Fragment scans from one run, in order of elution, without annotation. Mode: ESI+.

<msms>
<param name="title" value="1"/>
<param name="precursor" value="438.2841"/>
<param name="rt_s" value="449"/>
<mass>91.057 93.069 105.071 107.046 113.020 133.065 159.066 170.112 171.118 185.137 187.114 189.068 193.096 199.103 202.135 217.157 219.116 223.107 223.124 227.117 229.158 233.128 235.119 237.136 239.137 240.145 250.128 253.126 261.130 265.161 278.132 293.143 297.184 297.247 325.189 357.191</mass>
<int>9 9 14 13 17 20 18 20 13 21 10 13 7 9 9 100 12 12 8 15 9 8 10 19 12 12 13 8 19 11 10 11 7 7 45 15</int>
</msms>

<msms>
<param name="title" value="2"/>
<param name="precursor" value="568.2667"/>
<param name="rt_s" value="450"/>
<mass>80.050 105.069 135.079 164.080 489.229</mass>
<int>100 17 10 12 72</int>
</msms>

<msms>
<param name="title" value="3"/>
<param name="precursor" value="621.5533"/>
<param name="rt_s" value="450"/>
<mass>95.085 109.098 137.127 159.117 243.211 261.227 296.263 307.262 308.282 308.300 321.249 324.261 324.289 324.307</mass>
<int>6 6 7 5 12 9 78 97 7 14 14 7 100 31</int>
</msms>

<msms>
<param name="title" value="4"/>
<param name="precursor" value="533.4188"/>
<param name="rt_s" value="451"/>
<mass>67.056 95.085 105.072 107.084 109.101 119.084 121.104 123.117 159.114 177.159 187.148 189.161 203.180 205.156 213.159 215.179 220.130 221.186 235.170 262.226 336.264 354.259 354.274 391.339 409.340 409.358 437.348 455.339</mass>
<int>7 10 12 11 17 17 6 15 13 4 7 47 100 23 25 8 12 12 12 47 19 15 15 50 64 11 86 37</int>
</msms>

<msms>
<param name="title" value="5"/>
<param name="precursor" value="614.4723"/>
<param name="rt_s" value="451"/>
<mass>80.053 227.201 263.237 281.244 298.275 317.216 318.241 319.219 320.243 320.260 573.279 573.295 597.416</mass>
<int>3 10 4 6 6 7 100 18 5 7 3 3 4</int>
</msms>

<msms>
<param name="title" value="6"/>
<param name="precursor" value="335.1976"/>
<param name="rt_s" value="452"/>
<mass>81.073 105.071 203.053 207.073 209.081 223.102 257.235</mass>
<int>42 32 66 100 89 69 50</int>
</msms>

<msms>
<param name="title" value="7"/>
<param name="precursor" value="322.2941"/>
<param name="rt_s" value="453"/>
<mass>57.073 59.050 71.084 99.044 106.075</mass>
<int>100 54 53 47 64</int>
</msms>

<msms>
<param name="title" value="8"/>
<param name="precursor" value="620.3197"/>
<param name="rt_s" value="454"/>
<mass>161.135 175.147 307.261 308.290 320.251 321.257 322.246 322.276 323.140 324.287 501.229 579.251</mass>
<int>4 13 19 9 27 49 4 9 6 100 4 8</int>
</msms>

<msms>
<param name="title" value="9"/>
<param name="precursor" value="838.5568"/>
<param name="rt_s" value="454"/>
<mass>89.061 133.089 165.086 348.300 546.156 838.568</mass>
<int>3 7 6 8 10 100</int>
</msms>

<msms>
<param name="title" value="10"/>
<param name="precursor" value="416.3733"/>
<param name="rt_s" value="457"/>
<mass>57.071 89.061 171.138 416.375</mass>
<int>11 4 100 56</int>
</msms>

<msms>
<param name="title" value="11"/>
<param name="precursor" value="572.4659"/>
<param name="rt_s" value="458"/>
<mass>83.087 85.103 89.061 274.278 320.263 321.274</mass>
<int>4 4 44 15 58 100</int>
</msms>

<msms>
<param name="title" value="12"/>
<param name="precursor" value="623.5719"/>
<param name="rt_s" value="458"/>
<mass>81.070 83.086 95.086 97.102 109.101 114.091 121.102 123.118 133.105 135.115 139.116 147.117 149.131 156.136 161.129 163.144 165.167 172.132 175.148 179.175 198.183 207.207 219.206 245.225 249.258 263.234 273.253 280.262 281.242 291.267 298.273 307.335 308.292 309.314 324.292 551.346</mass>
<int>3 4 5 5 6 6 4 4 4 5 4 6 3 6 3 3 3 5 6 4 4 3 3 22 4 35 12 91 10 25 38 4 100 4 4 4</int>
</msms>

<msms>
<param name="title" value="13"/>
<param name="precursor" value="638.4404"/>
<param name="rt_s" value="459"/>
<mass>69.075 81.071 95.082 109.099 109.104 121.102 123.114 135.115 142.155 149.133 164.080 209.144 245.229 273.257 280.264 291.263 291.276 307.261 308.293 310.772 324.288</mass>
<int>5 6 4 5 5 3 3 3 10 4 7 6 11 10 16 15 12 35 98 10 100</int>
</msms>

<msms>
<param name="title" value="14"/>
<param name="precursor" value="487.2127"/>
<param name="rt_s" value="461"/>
<mass>217.164 219.119 359.302 383.095 387.091 401.109 402.101 402.129 403.119 409.310 444.165 445.162 445.189 469.339 487.214</mass>
<int>3 3 4 6 22 4 9 9 100 5 27 27 4 6 34</int>
</msms>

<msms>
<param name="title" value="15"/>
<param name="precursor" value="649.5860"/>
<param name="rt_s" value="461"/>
<mass>177.056 183.136 289.257 307.261 319.220 324.289 325.297 326.295 351.163 352.242 353.168 353.266 437.332</mass>
<int>6 3 5 38 4 100 7 6 6 3 6 7 7</int>
</msms>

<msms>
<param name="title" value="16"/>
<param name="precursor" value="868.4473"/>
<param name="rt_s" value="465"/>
<mass>291.104 293.146 319.098 323.133 351.125 421.164 453.191 571.319 617.342 717.291 717.331 749.372 868.455</mass>
<int>4 4 23 7 100 22 38 22 6 5 6 9 12</int>
</msms>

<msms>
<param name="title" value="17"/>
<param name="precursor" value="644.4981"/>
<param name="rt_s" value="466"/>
<mass>57.072 89.061 133.087 177.113 186.150 195.139 301.219 346.272 347.264 348.274 348.292 459.282 627.446 644.488</mass>
<int>5 17 27 40 6 3 11 55 12 12 81 27 5 100</int>
</msms>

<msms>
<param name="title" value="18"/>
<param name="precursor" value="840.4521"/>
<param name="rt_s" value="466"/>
<mass>323.129 425.193 840.442</mass>
<int>100 78 29</int>
</msms>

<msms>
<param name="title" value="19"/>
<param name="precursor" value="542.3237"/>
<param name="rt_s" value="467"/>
<mass>89.060 100.116 104.106 119.085 133.084 133.097 146.981 371.222 483.217 483.257 525.399 542.317</mass>
<int>24 3 26 14 7 15 11 30 21 100 36 66</int>
</msms>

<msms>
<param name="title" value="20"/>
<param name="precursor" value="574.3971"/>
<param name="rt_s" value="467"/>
<mass>85.104 89.057 89.063 103.019 119.085 121.063 133.087 147.086 161.135 167.144 271.135 291.244 403.228 485.321 521.395 529.391 557.283 557.304 574.389</mass>
<int>14 5 3 6 35 8 8 7 9 9 3 28 7 12 8 54 45 13 100</int>
</msms>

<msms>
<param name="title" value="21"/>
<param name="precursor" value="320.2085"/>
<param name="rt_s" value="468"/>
<mass>104.981 119.001 121.013 203.090 203.103 274.204 285.170 303.170</mass>
<int>6 8 76 37 5 9 100 7</int>
</msms>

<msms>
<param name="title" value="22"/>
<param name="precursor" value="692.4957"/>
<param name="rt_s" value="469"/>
<mass>89.058 121.071 133.084 293.118 297.248 309.196 396.186 675.479 692.489</mass>
<int>1 12 2 7 2 7 27 10 100</int>
</msms>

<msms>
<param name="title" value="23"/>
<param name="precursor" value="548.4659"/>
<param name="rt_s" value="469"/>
<mass>83.092 93.072 95.084 109.107 120.087 121.102 135.119 139.112 145.099 147.116 161.131 169.131 177.164 233.221 243.220 251.227 261.222 279.238 297.233 297.246</mass>
<int>4 8 10 3 5 5 12 7 13 9 6 4 8 9 5 7 7 100 5 28</int>
</msms>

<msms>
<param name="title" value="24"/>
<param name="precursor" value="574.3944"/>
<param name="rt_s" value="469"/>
<mass>57.069 85.102 89.063 119.085 121.067 133.077 247.201 279.234 529.382 557.298 574.394</mass>
<int>2 10 18 51 18 6 20 14 26 26 100</int>
</msms>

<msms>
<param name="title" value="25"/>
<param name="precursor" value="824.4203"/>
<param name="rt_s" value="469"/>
<mass>147.043 147.076 147.086 161.063 175.033 177.054 193.052 289.090 305.245 321.113 323.136 339.125 353.141 392.160 423.176 423.185 425.155 525.238 525.258 543.238 705.305 705.340 806.465 824.421</mass>
<int>8 3 6 11 9 9 14 12 9 100 3 34 6 10 49 14 28 16 37 8 18 23 5 39</int>
</msms>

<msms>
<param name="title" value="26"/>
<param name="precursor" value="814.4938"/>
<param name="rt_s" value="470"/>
<mass>109.066 135.043 139.076 243.218 277.142 279.229 279.244 345.197 363.203 381.226 487.305 515.254 515.283 610.333 707.411 707.432 725.398 725.424 725.449 743.425 743.528 761.443 761.485 761.515 814.484</mass>
<int>5 10 3 4 4 2 3 3 4 9 3 3 6 6 5 8 9 5 19 49 3 28 10 4 100</int>
</msms>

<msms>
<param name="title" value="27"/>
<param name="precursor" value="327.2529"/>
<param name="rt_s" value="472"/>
<mass>55.054 67.053 77.040 79.054 80.982 81.069 83.084 95.083 96.093 98.985 121.098 133.106 152.061 153.063 228.096 277.214</mass>
<int>8 44 14 14 19 38 24 16 5 100 6 18 30 26 24 9</int>
</msms>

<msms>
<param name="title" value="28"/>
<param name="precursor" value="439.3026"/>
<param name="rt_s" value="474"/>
<mass>69.070 95.084 133.101 135.116 164.076 421.265 421.297 421.378</mass>
<int>19 43 13 19 100 69 69 23</int>
</msms>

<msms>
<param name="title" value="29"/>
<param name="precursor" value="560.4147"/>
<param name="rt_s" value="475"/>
<mass>45.035 89.062 93.075 261.218 280.154 299.248 300.255 300.267 303.261 321.245 403.217 543.379 560.422</mass>
<int>6 20 14 23 24 24 8 16 16 50 19 33 100</int>
</msms>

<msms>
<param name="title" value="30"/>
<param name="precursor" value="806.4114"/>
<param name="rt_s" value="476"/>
<mass>145.112 199.073 225.125 289.074 289.095 291.093 305.090 321.110 322.119 337.104 423.180 451.153 468.157 483.182 585.253 687.268 687.297 687.323</mass>
<int>7 6 6 14 21 7 12 53 51 83 13 14 9 88 100 7 11 27</int>
</msms>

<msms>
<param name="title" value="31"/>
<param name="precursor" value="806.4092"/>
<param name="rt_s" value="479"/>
<mass>175.075 199.076 228.231 289.086 307.096 321.099 321.122 337.107 419.123 423.151 423.178 451.143 455.181 483.181 483.223 525.263 544.219 585.227 585.251 585.280 687.276 687.323</mass>
<int>4 4 39 58 16 11 46 7 12 8 26 8 8 100 12 12 25 19 43 3 14 16</int>
</msms>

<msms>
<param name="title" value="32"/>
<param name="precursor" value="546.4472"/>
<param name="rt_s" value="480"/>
<mass>45.035 91.054 184.073 209.121 291.235 319.223 319.246 511.391 529.369</mass>
<int>4 4 16 3 4 100 4 9 48</int>
</msms>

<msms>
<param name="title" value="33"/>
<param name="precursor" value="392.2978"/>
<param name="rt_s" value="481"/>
<mass>57.072 80.052 83.091 87.045 91.057 108.055 133.062 135.082 145.066 147.088 149.024 164.082 169.160 182.089 321.312</mass>
<int>10 39 19 25 20 35 24 8 33 25 100 17 27 37 49</int>
</msms>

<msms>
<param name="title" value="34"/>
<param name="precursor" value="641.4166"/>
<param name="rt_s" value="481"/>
<mass>93.074 109.099 123.115 145.104 177.060 181.111 207.117 251.049 265.196 275.194 280.260 296.258 345.240 581.418 588.425</mass>
<int>58 77 10 6 25 12 13 15 23 15 54 8 17 100 22</int>
</msms>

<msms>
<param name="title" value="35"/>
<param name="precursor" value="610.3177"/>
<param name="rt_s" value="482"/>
<mass>73.047 80.050 93.070 109.097 119.086 133.066 147.065 205.078 207.028 221.085 263.134 266.999 279.236 281.048 281.061 284.331 285.332 297.246 355.055 355.077 415.035 531.261 531.286 557.407 575.390 592.371 610.325</mass>
<int>6 58 6 15 100 29 18 8 11 26 22 38 16 39 10 16 7 20 31 67 12 34 38 14 19 9 72</int>
</msms>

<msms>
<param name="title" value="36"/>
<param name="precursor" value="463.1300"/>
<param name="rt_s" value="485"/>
<mass>73.048 149.046 204.080 207.033 223.064 225.044 248.989 250.968 265.021 267.002 281.053 297.083 341.018 355.068 371.101</mass>
<int>6 9 4 55 52 4 9 4 11 18 100 9 9 20 7</int>
</msms>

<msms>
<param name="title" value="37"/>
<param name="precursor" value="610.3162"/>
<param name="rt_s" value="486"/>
<mass>73.048 80.050 81.034 91.058 119.086 133.066 147.066 189.162 221.070 221.084 243.097 254.246 267.008 281.041 307.118 310.164 311.162 355.071 356.060 397.193 400.993 531.235 531.261 531.283 531.313 577.125 610.307</mass>
<int>10 54 4 3 83 14 7 5 4 8 4 4 12 6 7 6 8 100 9 24 7 5 41 58 8 6 9</int>
</msms>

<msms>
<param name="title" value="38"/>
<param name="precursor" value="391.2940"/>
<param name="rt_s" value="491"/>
<mass>69.073 80.055 81.069 91.056 93.071 105.071 106.076 107.051 108.054 121.065 122.070 133.064 134.068 135.082 145.067 146.071 147.079 148.077 148.089 149.023 156.078 163.073 164.080 167.040 172.087 173.084 181.082 182.091 183.102 249.160 265.147 322.184 332.153 374.184 374.192 391.294</mass>
<int>7 11 16 11 15 47 13 58 22 12 9 100 54 6 24 21 26 10 18 97 9 45 25 10 9 12 7 18 7 11 26 6 6 10 14 47</int>
</msms>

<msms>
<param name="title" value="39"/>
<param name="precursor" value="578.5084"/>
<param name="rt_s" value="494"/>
<mass>81.073 95.088 97.101 111.114 123.119 137.134 187.148 254.248 289.249 301.141 307.264 325.212 325.234 325.265 325.275 325.296 543.433</mass>
<int>14 19 5 3 4 4 9 13 24 8 100 9 42 9 13 9 7</int>
</msms>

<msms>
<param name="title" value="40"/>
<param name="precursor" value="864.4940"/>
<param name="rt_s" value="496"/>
<mass>127.038 211.095 229.116 276.228 313.160 325.275 381.393 415.230 645.647 847.451 864.498</mass>
<int>21 50 6 7 16 18 4 100 10 12 30</int>
</msms>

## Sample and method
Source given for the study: unidentified soil organisms
Acquired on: TripleTOF 5600
Study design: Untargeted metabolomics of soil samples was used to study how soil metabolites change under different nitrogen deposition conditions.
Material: soil
Method: positive mode, TripleTOF 5600
Title: Nitrogen deposition soil samples
